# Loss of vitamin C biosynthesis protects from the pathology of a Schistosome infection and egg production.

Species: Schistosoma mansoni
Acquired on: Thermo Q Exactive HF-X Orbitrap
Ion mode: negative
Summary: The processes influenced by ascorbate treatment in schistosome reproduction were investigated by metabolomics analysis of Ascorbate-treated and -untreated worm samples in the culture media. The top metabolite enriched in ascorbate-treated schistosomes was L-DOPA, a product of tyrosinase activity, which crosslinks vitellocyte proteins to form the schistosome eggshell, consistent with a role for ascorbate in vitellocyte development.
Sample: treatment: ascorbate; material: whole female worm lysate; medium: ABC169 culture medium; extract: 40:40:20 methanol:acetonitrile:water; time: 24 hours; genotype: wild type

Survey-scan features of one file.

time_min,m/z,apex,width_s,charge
4.27,119.035,8.5e6,5,-
4.27,110.976,7.9e6,3,-
4.27,137.036,3.7e6,14,1
4.29,110.976,7.9e6,7,-
4.35,110.976,1.4e7,9,1
4.35,135.971,3.1e6,7,-
4.38,119.035,7.8e6,5,-
4.44,87.009,6.3e6,5,-
4.44,243.062,3.1e6,7,-
4.46,101.061,3.0e6,7,-
4.48,87.009,1.0e7,5,-
4.50,87.009,1.2e7,9,-
4.52,87.009,1.6e7,5,-
4.52,243.062,3.6e6,11,1
4.54,87.009,1.9e7,5,-
4.56,119.035,9.8e6,16,-
4.57,87.009,2.7e7,5,-
4.59,87.009,2.7e7,6,1
4.61,130.087,5.1e6,21,-
4.65,87.009,3.3e7,7,1
4.69,217.119,6.0e6,11,1
4.69,135.031,4.7e6,22,-
4.73,87.009,2.8e7,5,1
4.77,87.009,2.7e7,10,-
4.80,255.233,1.6e7,49,-
4.80,237.092,3.0e6,16,-
4.84,141.017,1.6e7,103,1
4.84,130.087,1.1e7,14,-
4.90,130.087,1.7e7,5,-
4.90,237.092,4.0e6,6,-
4.94,87.009,4.8e6,6,-
4.97,156.991,4.5e6,14,1
4.99,164.072,6.2e7,15,1
5.03,130.087,5.4e7,10,1
5.05,146.966,4.2e6,8,-
5.09,156.991,4.0e6,22,-
5.13,89.024,8.8e6,6,-
5.13,131.091,4.1e6,8,-
5.16,89.024,3.1e7,5,-
5.16,218.103,7.2e6,9,1
5.18,89.024,5.4e7,6,-
5.20,119.035,1.3e7,9,-
5.22,89.024,1.4e8,5,1
5.22,237.092,8.8e6,17,-
5.22,186.046,7.0e6,5,1
5.22,148.015,5.3e6,9,-
5.24,89.024,2.0e8,5,1
5.24,142.999,3.0e6,8,1
5.26,130.087,1.2e8,18,1
5.26,119.035,1.1e7,6,-
5.30,89.024,4.7e8,5,1
5.31,94.981,6.4e7,3,-
5.33,130.089,3.2e6,17,-
5.35,187.042,1.2e8,16,1
5.35,186.046,2.9e7,9,1
5.35,176.093,2.6e7,25,1
5.35,89.023,1.1e7,9,-
5.35,89.040,1.1e7,3,-
5.35,206.103,3.8e6,14,1
5.39,212.060,3.4e6,12,-
5.41,89.024,1.0e9,8,1
5.43,90.028,3.9e7,9,1
5.43,79.957,2.4e7,8,-
5.45,89.024,1.2e9,5,1
5.47,94.981,4.2e8,5,1
5.47,308.048,8.6e6,11,1
5.47,87.009,4.7e6,18,-
5.48,89.024,1.2e9,6,1
5.48,136.040,1.0e8,7,-
5.48,186.046,1.9e7,8,-
5.50,94.981,5.8e8,5,1
5.50,212.951,6.7e6,11,-
5.52,89.024,8.7e8,5,-
5.52,95.980,4.5e6,11,-
5.54,89.024,7.4e8,5,-
5.54,94.981,5.9e8,6,1
5.54,79.957,4.5e7,7,-
5.54,255.233,1.6e7,104,-
5.54,190.969,7.9e6,8,-
5.54,355.062,5.6e6,11,-
5.54,111.947,2.9e6,12,-
5.56,94.981,5.5e8,6,-
5.56,136.040,1.5e8,9,1
5.58,333.080,1.1e7,8,1
5.62,89.024,2.7e8,5,-
5.62,128.035,3.6e7,6,-
5.62,293.028,3.4e6,20,-
5.64,237.091,3.2e8,8,-
5.64,239.087,1.4e7,8,-
5.64,141.017,9.2e6,8,-
5.65,148.044,8.9e6,20,1
5.65,203.083,5.4e6,19,-
5.67,89.025,1.7e8,5,-
5.67,189.040,7.1e6,8,-
5.67,237.025,3.0e6,7,-
5.69,237.159,5.7e6,6,1
5.71,128.035,8.2e7,9,1
5.71,497.172,6.2e6,14,1
5.73,237.091,6.5e8,7,1
5.73,475.190,2.4e7,7,1
